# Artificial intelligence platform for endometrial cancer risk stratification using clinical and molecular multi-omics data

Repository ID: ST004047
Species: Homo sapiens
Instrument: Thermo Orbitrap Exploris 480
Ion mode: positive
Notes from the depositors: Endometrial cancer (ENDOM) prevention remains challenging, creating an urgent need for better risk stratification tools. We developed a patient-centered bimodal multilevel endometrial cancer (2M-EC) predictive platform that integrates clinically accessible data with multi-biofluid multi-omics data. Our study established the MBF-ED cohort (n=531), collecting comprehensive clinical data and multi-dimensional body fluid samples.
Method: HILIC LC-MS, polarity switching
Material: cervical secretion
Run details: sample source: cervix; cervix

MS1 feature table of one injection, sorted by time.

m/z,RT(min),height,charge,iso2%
875.498,3.58,2.4e5,-,-
231.170,3.59,3.0e6,1,-
464.314,3.59,2.8e6,1,-
862.547,3.59,2.6e6,2,-
788.543,3.59,2.0e6,1,-
592.470,3.59,1.6e6,1,-
550.386,3.59,1.3e6,1,-
886.552,3.59,8.3e5,-,-
572.370,3.59,8.0e5,1,-
834.524,3.59,7.9e5,-,-
828.515,3.59,7.7e5,1,-
857.514,3.59,6.8e5,-,-
873.012,3.59,6.7e5,2,-
486.295,3.59,6.2e5,-,-
201.160,3.59,5.7e5,-,-
222.170,3.59,5.4e5,-,-
614.452,3.59,4.4e5,-,-
833.511,3.59,4.4e5,2,-
899.501,3.59,2.8e5,-,-
850.498,3.59,2.6e5,-,-
127.098,3.60,1.2e6,-,-
590.454,3.60,9.3e5,1,-
510.392,3.60,6.7e5,-,-
452.313,3.60,5.0e5,-,-
832.508,3.60,4.1e5,-,-
588.334,3.60,3.6e5,-,-
462.298,3.60,3.4e5,-,-
576.360,3.60,3.1e5,-,-
436.168,3.62,2.2e6,2,-
328.248,3.62,5.1e5,-,-
215.176,3.62,3.7e5,-,-
435.664,3.62,3.4e5,-,-
525.697,3.62,3.3e5,-,-
575.503,3.63,2.8e6,1,-
577.519,3.63,2.0e6,1,-
884.559,3.63,1.9e6,2,-
595.719,3.63,1.9e6,3,-
871.329,3.63,1.6e6,1,24
460.280,3.63,1.6e6,1,-
566.321,3.63,1.2e6,1,-
548.373,3.63,1.1e6,1,-
568.339,3.63,1.0e6,1,-
582.296,3.63,8.7e5,1,-
115.087,3.63,7.9e5,-,-
570.354,3.63,7.5e5,-,-
482.262,3.63,6.3e5,-,-
572.225,3.63,6.0e5,2,-
895.025,3.63,5.6e5,2,-
564.439,3.63,5.2e5,-,-
571.724,3.63,4.4e5,-,-
255.171,3.63,4.4e5,-,-
132.102,3.63,4.2e5,-,-
498.236,3.63,4.0e5,-,-
610.346,3.63,3.9e5,-,-
266.285,3.63,3.6e5,-,-
762.130,3.63,3.1e5,-,-
584.308,3.63,2.7e5,-,-
504.306,3.64,1.1e6,-,-
487.280,3.64,7.4e5,-,-
886.064,3.64,4.8e5,-,-
476.254,3.64,4.1e5,-,-
855.526,3.64,3.9e5,2,-
506.360,3.64,3.8e5,-,-
617.371,3.64,3.1e5,-,-
601.858,3.64,2.8e5,-,-
338.232,3.64,2.6e5,-,-
520.281,3.64,2.5e5,-,-
288.180,3.64,2.4e5,-,-
599.380,3.65,3.1e6,2,-
485.264,3.65,9.6e5,-,-
339.289,3.65,8.6e5,1,-
762.528,3.65,3.4e5,-,-
906.573,3.66,2.4e6,2,-
610.394,3.66,2.0e6,3,-
285.100,3.66,1.3e6,1,-
178.144,3.66,1.0e6,-,-
609.845,3.66,7.6e5,-,-
304.202,3.66,6.0e5,-,-
549.488,3.66,4.5e5,-,-
337.274,3.66,4.1e5,-,-
501.238,3.66,3.2e5,-,-
538.423,3.66,3.0e5,-,-
266.197,3.66,2.6e5,-,-
505.347,3.66,2.4e5,-,-
558.296,3.67,2.6e6,1,-
104.107,3.67,1.5e6,-,-
269.127,3.67,1.3e6,1,-
510.356,3.67,9.0e5,1,-
917.038,3.67,7.9e5,2,-
483.248,3.67,6.8e5,-,-
444.368,3.67,6.0e5,-,-
249.127,3.67,4.9e5,-,-
877.539,3.67,4.4e5,2,-
570.263,3.67,4.1e5,-,-
442.353,3.67,4.0e5,-,-
612.880,3.67,4.0e5,2,-
590.866,3.67,3.8e5,2,-
178.134,3.67,3.6e5,-,-
608.219,3.67,3.5e5,-,-
899.550,3.67,3.5e5,-,-
591.036,3.67,2.9e5,3,-
295.165,3.67,2.9e5,-,-
592.246,3.67,2.9e5,-,-
170.060,3.67,2.8e5,-,-
642.323,3.67,2.8e5,-,-
256.049,3.67,2.6e5,-,-
619.724,3.67,2.4e5,-,-
459.248,3.68,1.4e6,1,-
146.060,3.68,5.9e5,-,-
313.274,3.68,3.3e5,-,-
574.362,3.68,2.8e5,2,-
631.858,3.69,6.7e5,2,-
302.233,3.69,5.3e5,-,-
475.222,3.69,4.2e5,-,-
530.323,3.69,3.9e5,-,-
806.157,3.69,3.5e5,3,-
536.408,3.69,3.3e5,-,-
532.373,3.69,3.3e5,-,-
632.714,3.69,3.0e5,-,-
606.046,3.69,2.6e5,-,-
621.393,3.70,3.0e6,2,-
625.069,3.70,2.3e6,3,-
928.587,3.70,2.2e6,2,-
494.324,3.70,2.0e6,1,-
508.376,3.70,1.9e6,1,-
510.392,3.70,1.3e6,1,-
939.052,3.70,9.3e5,2,-
516.306,3.70,5.3e5,-,-
508.341,3.70,5.2e5,-,-
478.329,3.70,4.8e5,-,-
620.386,3.70,4.8e5,3,-
530.358,3.70,4.3e5,-,-
590.375,3.70,4.0e5,-,-
634.893,3.70,3.7e5,-,-
632.046,3.70,3.6e5,-,-
506.329,3.70,3.6e5,-,-
623.871,3.70,3.4e5,-,-
559.184,3.70,3.4e5,-,-
900.054,3.70,2.7e5,-,-
950.018,3.70,2.6e5,-,-
476.275,3.70,2.6e5,-,-
146.118,3.70,2.5e5,-,-
950.600,3.72,1.9e6,2,-
532.280,3.72,3.3e5,-,-
646.721,3.72,2.9e5,3,-
921.564,3.72,2.9e5,-,-
953.580,3.72,2.4e5,-,-
526.291,3.73,7.6e5,1,-
502.292,3.74,2.2e6,1,-
504.306,3.74,1.5e6,1,-
312.217,3.74,1.3e6,1,-
339.289,3.74,8.3e5,-,-
416.337,3.74,8.2e5,1,-
653.871,3.74,6.9e5,2,-
524.274,3.74,6.1e5,-,-
635.396,3.74,5.5e5,-,-
961.065,3.74,5.5e5,2,-
983.078,3.74,5.4e5,2,-
540.247,3.74,3.9e5,-,-
520.281,3.74,3.6e5,-,-
518.266,3.74,3.1e5,-,-
197.005,3.74,2.6e5,-,-
643.406,3.75,2.5e6,2,-
639.745,3.75,2.3e6,3,-
504.342,3.75,7.2e5,-,-
170.048,3.75,4.8e5,-,-
542.263,3.75,3.1e5,-,-
526.201,3.75,2.9e5,-,-
654.420,3.76,2.3e6,3,-
500.275,3.76,4.2e5,-,-
481.689,3.76,3.6e5,-,-
237.124,3.76,2.4e5,-,-
972.613,3.77,1.6e6,2,-
478.293,3.77,1.6e6,1,-
675.884,3.77,6.2e5,2,-
468.309,3.77,5.6e5,-,-
560.225,3.77,4.5e5,-,-
635.062,3.77,4.5e5,-,-
275.143,3.77,3.5e5,-,-
493.304,3.77,3.3e5,-,-
506.581,3.77,3.0e5,-,-
412.306,3.77,2.8e5,-,-
665.419,3.78,2.4e6,2,-
454.293,3.78,1.2e6,1,-
321.238,3.78,4.9e5,-,-
661.397,3.78,3.9e5,3,-
703.453,3.78,2.7e5,-,-
476.275,3.78,2.5e5,-,-
669.096,3.79,2.7e6,3,-
300.217,3.79,6.2e5,-,-
266.137,3.79,4.4e5,-,-
634.401,3.79,4.4e5,-,-
300.290,3.79,2.9e5,-,-
943.578,3.79,2.7e5,-,-
559.221,3.80,1.6e6,-,-
994.626,3.80,1.6e6,2,-
414.300,3.80,9.7e5,1,-
561.218,3.80,8.8e5,1,21
358.259,3.80,5.3e5,-,-
1005.091,3.80,4.9e5,2,-
134.118,3.80,4.7e5,-,-
280.114,3.80,4.3e5,-,-
676.072,3.80,4.2e5,3,-
447.318,3.80,2.4e5,-,-
664.414,3.82,5.3e5,3,-
388.306,3.82,5.3e5,-,-
618.388,3.82,3.2e5,2,-
700.097,3.82,2.7e5,3,-
732.804,3.82,2.5e5,-,-
687.432,3.83,2.1e6,2,-
1016.639,3.83,1.5e6,2,-
1027.104,3.83,4.4e5,2,-
517.588,3.83,4.2e5,-,-
616.237,3.83,2.7e5,2,-
128.953,3.83,2.6e5,-,-
144.927,3.83,2.6e5,-,-
440.314,3.83,2.5e5,-,-
683.771,3.84,2.9e6,3,-
697.897,3.84,6.8e5,2,-
517.337,3.84,6.6e5,2,-
705.423,3.84,5.4e5,3,-
690.747,3.84,4.7e5,3,-
135.092,3.84,4.3e5,-,-
635.404,3.84,2.6e5,-,-
685.423,3.84,2.4e5,3,-
478.975,3.85,4.9e5,3,-
679.088,3.85,4.7e5,3,-
1049.618,3.85,4.0e5,2,-
734.774,3.85,3.7e5,-,-
464.299,3.85,2.6e5,-,-
698.446,3.86,2.9e6,3,-
528.343,3.86,7.8e5,2,-
720.098,3.86,6.2e5,3,-
528.594,3.86,5.7e5,2,-
678.427,3.86,5.0e5,-,-
332.096,3.86,2.4e5,-,-
277.212,3.87,9.5e5,-,-
539.350,3.87,7.4e5,2,-
741.923,3.87,4.8e5,2,-
493.651,3.87,4.2e5,-,-
640.402,3.87,2.7e5,2,-
693.101,3.87,2.6e5,3,-
713.122,3.88,3.1e6,3,-
539.601,3.88,8.3e5,-,-
719.910,3.88,6.3e5,1,-
1049.117,3.88,5.0e5,1,-
286.140,3.88,4.6e5,-,-
1071.131,3.88,4.5e5,2,-
749.783,3.88,4.0e5,-,-
313.052,3.88,3.9e5,-,-
280.191,3.88,3.7e5,-,-
521.269,3.88,3.5e5,-,-
735.108,3.88,3.5e5,3,-
240.121,3.88,3.4e5,-,-
498.296,3.88,2.8e5,-,-
383.650,3.88,2.6e5,-,-
709.445,3.89,3.1e6,2,-
400.168,3.89,2.2e6,2,-
1038.652,3.89,2.1e6,2,-
116.107,3.89,1.3e6,-,-
217.155,3.89,7.1e5,-,-
708.439,3.89,4.6e5,3,-
662.414,3.89,3.4e5,2,-
1093.143,3.89,3.1e5,2,-
1031.632,3.89,3.1e5,1,-
1060.665,3.90,2.8e6,2,-
124.039,3.90,1.3e6,-,-
550.356,3.90,7.4e5,2,-
101.107,3.90,6.7e5,-,-
722.453,3.90,5.5e5,2,-
480.681,3.90,4.2e5,2,-
493.985,3.90,3.9e5,3,-
614.385,3.90,3.8e5,2,-
663.454,3.90,3.6e5,-,-
776.830,3.90,3.3e5,3,-
562.344,3.90,3.0e5,2,-
1115.659,3.90,2.9e5,-,-
791.171,3.90,2.7e5,3,-
938.234,3.90,2.6e5,-,-
762.154,3.90,2.6e5,-,-
111.092,3.90,2.5e5,-,-
694.430,3.90,2.5e5,-,-
700.933,3.90,2.5e5,2,-
170.118,3.92,3.1e6,1,-
727.797,3.92,3.1e6,3,-
731.459,3.92,3.0e6,2,-
1082.679,3.92,2.6e6,2,-
142.123,3.92,1.2e6,-,-
550.607,3.92,7.4e5,2,-
226.084,3.92,6.3e5,-,-
124.112,3.92,5.7e5,-,-
175.071,3.92,5.1e5,-,-
153.091,3.92,5.0e5,-,-
584.356,3.92,4.9e5,2,-
125.096,3.92,4.2e5,-,-
152.107,3.92,4.1e5,-,-
107.086,3.92,3.3e5,-,-
135.080,3.92,3.3e5,-,-
329.026,3.92,3.0e5,-,-
1053.645,3.92,2.4e5,2,-
1104.691,3.93,2.2e6,2,-
749.449,3.93,4.1e5,-,-
360.274,3.93,4.1e5,-,-
232.092,3.93,3.8e5,-,-
750.117,3.93,3.2e5,-,-
636.399,3.93,3.1e5,2,-
188.128,3.93,2.8e5,-,-
805.846,3.93,2.7e5,-,-
1009.620,3.93,2.4e5,2,-
742.472,3.94,2.9e6,3,-
561.363,3.94,7.0e5,2,-
722.784,3.94,2.4e5,3,-
561.614,3.95,7.2e5,2,-
445.689,3.95,4.5e5,-,-
473.239,3.95,4.2e5,-,-
240.102,3.95,3.6e5,-,-
757.148,3.96,3.0e6,3,-
753.471,3.96,2.5e6,2,-
1126.705,3.96,1.6e6,2,-
806.181,3.96,3.0e5,-,-
1115.156,3.96,2.7e5,1,-
572.620,3.97,1.0e6,2,-
572.369,3.97,8.2e5,-,-
155.129,3.97,4.4e5,-,-
508.326,3.97,4.4e5,3,-
138.055,3.98,1.0e6,-,-
160.108,3.98,6.7e5,-,-
606.368,3.98,5.6e5,2,-
752.466,3.98,4.7e5,3,-
763.936,3.98,4.2e5,1,-
658.411,3.98,3.7e5,2,-
835.197,3.98,3.6e5,3,-
274.202,3.98,3.1e5,-,-
1137.169,3.98,2.7e5,2,-
779.802,3.98,2.7e5,-,-
446.191,3.98,2.6e5,-,-
334.274,3.99,3.0e6,1,-
775.485,3.99,2.4e6,2,-
1148.718,3.99,1.5e6,2,-
378.192,3.99,1.5e6,1,38
583.376,3.99,1.2e6,2,-
512.334,3.99,8.0e5,1,-
523.002,3.99,5.8e5,3,-
764.124,3.99,4.0e5,3,-
706.440,3.99,3.5e5,2,-
751.469,3.99,3.2e5,3,-
332.117,3.99,3.0e5,-,-
820.856,3.99,2.7e5,3,-
737.125,3.99,2.6e5,3,-
243.134,3.99,2.5e5,-,-
263.197,4.00,2.9e6,1,-
583.627,4.00,1.3e6,2,-
135.003,4.00,1.1e6,-,-
1170.731,4.00,1.1e6,2,-
1192.743,4.00,8.0e5,2,-
778.799,4.00,7.2e5,3,-
572.871,4.00,6.2e5,-,-
785.949,4.00,5.7e5,2,-
492.402,4.00,5.2e5,-,-
628.381,4.00,5.1e5,1,-
595.135,4.00,5.0e5,-,-
287.100,4.00,4.9e5,-,-
810.506,4.00,3.1e5,-,-
680.424,4.00,3.1e5,2,-
265.119,4.00,3.0e5,-,-
579.119,4.00,2.8e5,1,-
631.157,4.00,2.5e5,-,-
1159.183,4.00,2.4e5,2,-
797.497,4.03,2.4e6,2,-
594.633,4.03,1.6e6,-,-
192.159,4.03,1.2e6,1,-
808.150,4.03,9.4e5,3,-
537.677,4.03,6.2e5,3,-
807.962,4.03,5.7e5,1,-
767.141,4.03,4.8e5,3,-
561.198,4.03,3.2e5,-,-
849.872,4.03,2.7e5,3,-
879.222,4.03,2.6e5,-,-
651.401,4.03,2.4e5,-,-
616.646,4.04,2.4e6,-,-
819.511,4.04,1.7e6,2,-
605.389,4.04,1.5e6,2,-
594.382,4.04,1.4e6,2,-
822.826,4.04,8.3e5,3,-
793.475,4.04,7.3e5,3,-
1193.747,4.04,6.4e5,-,-
864.882,4.04,3.0e5,3,-
619.870,4.04,2.9e5,-,-
601.383,4.04,2.9e5,2,-
150.977,4.04,2.6e5,-,-
1181.195,4.04,2.6e5,2,-
1194.249,4.04,2.5e5,-,-
605.640,4.05,2.0e6,-,-
129.102,4.05,6.7e5,-,-
796.828,4.05,3.5e5,-,-
664.425,4.05,3.0e5,-,-
653.170,4.05,2.5e5,-,-
601.132,4.05,2.5e5,2,-
616.396,4.06,1.7e6,2,-
552.352,4.06,7.9e5,3,-
